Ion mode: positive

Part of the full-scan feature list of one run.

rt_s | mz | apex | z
919 | 678.692 | 1.2e1 | -
919 | 247.888 | 9.6e0 | -
919 | 675.677 | 8.5e0 | -
920 | 338.351 | 2.4e1 | -
920 | 650.664 | 2.3e1 | -
920 | 620.602 | 2.2e1 | -
920 | 560.522 | 1.8e1 | -
920 | 544.478 | 1.1e1 | -
920 | 172.988 | 9.1e0 | -
920 | 453.789 | 2.5e1 | -
920 | 565.564 | 1.7e1 | -
921 | 101.970 | 1.6e1 | -
921 | 285.920 | 1.5e1 | -
921 | 102.511 | 1.1e1 | -
921 | 113.966 | 9.7e0 | -
921 | 111.281 | 9.4e0 | -
921 | 146.986 | 2.8e1 | -
921 | 580.589 | 2.6e1 | -
922 | 538.535 | 3.5e1 | -
922 | 165.992 | 3.3e1 | -
922 | 540.557 | 2.4e1 | -
922 | 103.959 | 2.2e1 | -
922 | 574.534 | 2.1e1 | -
922 | 137.968 | 1.9e1 | -
922 | 662.653 | 1.8e1 | -
922 | 125.976 | 1.6e1 | -
922 | 552.554 | 2.9e1 | -
922 | 618.590 | 2.4e1 | -
922 | 553.556 | 1.7e1 | -
922 | 494.806 | 1.6e1 | -
922 | 156.998 | 1.4e1 | -
922 | 601.541 | 1.0e1 | -
922 | 454.446 | 1.0e1 | -
922 | 111.723 | 5.1e0 | -
923 | 114.018 | 2.7e1 | -
923 | 182.183 | 8.1e0 | -
923 | 304.896 | 1.1e1 | -
924 | 578.567 | 2.9e1 | -
924 | 624.642 | 2.2e1 | -
924 | 584.508 | 1.4e1 | -
